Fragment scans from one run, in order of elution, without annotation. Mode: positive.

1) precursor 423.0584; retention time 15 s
dominant: 365.1008. major: 203.0498. minor: 185.0394	366.1045. trace: 204.0530	231.0804.

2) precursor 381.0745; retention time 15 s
dominant: 203.0500. minor: 205.0640	381.0791. trace: 154.9687	250.0914.

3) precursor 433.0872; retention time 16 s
dominant: 236.9962. major: 132.9846	237.9982	238.9997	252.9662	365.1031. minor: 133.9871	147.0002	203.0513. trace: 103.0124	134.9894	156.9840	174.9963	176.9733	185.0384	212.9712	238.9481	239.9976	280.9557.

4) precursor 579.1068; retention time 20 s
dominant: 236.9952. major: 365.1005. minor: 132.9849. trace: 185.0394	203.0511	237.9985	366.1013	389.0654.

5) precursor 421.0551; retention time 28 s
dominant: 229.0296. major: 231.0817. minor: 215.0140. trace: 230.0332.

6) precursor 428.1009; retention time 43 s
dominant: 201.0384. major: 173.0430	219.0480. minor: 113.0228	129.0171	155.0320	157.0468	183.0277. trace: 138.9995	147.0260	157.0121	165.0876	202.0402	215.0118.

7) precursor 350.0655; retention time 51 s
dominant: 157.0241	203.0186. major: 120.0063	139.0010	143.0081	153.0117	157.0487	166.0009	180.0155	217.0341	240.0383	251.0432. minor: 111.0025	127.0364	129.0165	134.0055	134.0202	144.0056	148.0193	156.9939	158.0225	158.9947	167.0246	167.9981	171.0127	177.0058	182.0121	186.9893	189.0067	191.0188	194.0184	205.0061	205.0208	205.0339	233.0317	295.0305.

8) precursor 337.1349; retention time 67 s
dominant: 180.0614. minor: 178.0492	181.0667	198.0742. trace: 85.0277	127.0405	129.0170	158.0793	162.0770.

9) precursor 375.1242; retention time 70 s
dominant: 158.0803. major: 375.1238. minor: 135.0891	313.1243. trace: 84.0438	130.0855	137.0571	147.0428	159.0851	163.0835	170.0798	198.0715	216.0162	218.0995	315.1007	372.1815	373.1349	373.1803.

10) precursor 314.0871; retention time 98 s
dominant: 181.0481. minor: 125.0239	153.0473. trace: 105.0377	137.0601	149.0608	164.0698	170.1135	171.0649	182.0494	182.0887	199.0555	199.0931	200.2366	242.0781.

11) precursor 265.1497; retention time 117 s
dominant: 145.0273	177.0541. minor: 117.0325	149.0218	149.0577. trace: 123.0476	146.0322	147.0800	175.0366	178.0586.

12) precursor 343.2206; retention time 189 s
dominant: 147.0432. minor: 137.0583	148.0442	177.0549	218.1162. trace: 72.0822	112.0850	119.0491	129.0988	137.0952	138.0583	140.1414	145.0317	149.0249	149.0480	152.0814	157.1297	169.1058	178.0522	179.0668	189.1238	202.1067	211.1161	216.0980	268.1725	328.1239	341.1119	341.1497	341.2244.

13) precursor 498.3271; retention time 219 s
dominant: 173.0915. major: 199.1801	227.1747. minor: 86.0962	228.1779. trace: 70.0656	174.0928	193.0487	200.1833	261.1078	271.0801	272.1602	343.1661	411.1538.

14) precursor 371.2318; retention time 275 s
dominant: 201.0535. minor: 202.0570	371.2319. trace: 115.0537	143.0479	171.0430	173.0587	215.0325.

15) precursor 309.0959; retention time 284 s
dominant: 147.0432. major: 307.1681. minor: 119.0481	290.2095. trace: 148.0466	203.0846	204.0936	205.0997	219.1136	233.0937	233.1328	246.1385	261.1262	261.1616	292.1435.

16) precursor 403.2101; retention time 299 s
dominant: 253.0481	366.1322. major: 112.0748	225.0544	271.0593	338.1375. minor: 151.0747	167.0694	169.0628	181.0843	201.0534	227.0695	254.0533	255.0627	272.0627	273.0739	339.1403	367.1366. trace: 86.0963	113.0774	135.0424	149.0210	177.0878	195.0431	199.0731	209.0582	226.0569	256.0655	258.1464	274.0786	286.1433	310.1420	368.1393	384.1446	401.1806.

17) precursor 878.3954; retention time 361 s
dominant: 308.1245. minor: 309.1277	326.1347	456.6888. trace: 457.1908	590.2512.

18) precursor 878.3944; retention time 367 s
dominant: 308.1243. minor: 309.1274	326.1346.

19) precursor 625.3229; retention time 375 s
dominant: 622.0264. major: 324.1559. minor: 325.1592	540.0045	623.0292. trace: 286.1425	298.1434	477.9906	558.0140.

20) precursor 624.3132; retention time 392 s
dominant: 312.1586. major: 227.0692	313.1615. minor: 112.0750	228.0724. trace: 169.0638	197.0587	199.0742	314.1669.

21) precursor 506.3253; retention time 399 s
dominant: 286.1424. major: 201.0536. minor: 287.1458. trace: 135.0433	202.0581.

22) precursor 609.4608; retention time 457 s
dominant: 252.2312	358.2372. minor: 135.0431	253.2341	359.2398. trace: 285.1483.

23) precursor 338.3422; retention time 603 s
dominant: 338.3416. trace: 135.1149.

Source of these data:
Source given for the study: food metagenome
Mass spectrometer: maXis
Preparation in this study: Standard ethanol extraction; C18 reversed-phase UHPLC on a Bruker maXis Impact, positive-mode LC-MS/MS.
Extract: ethanol
Method: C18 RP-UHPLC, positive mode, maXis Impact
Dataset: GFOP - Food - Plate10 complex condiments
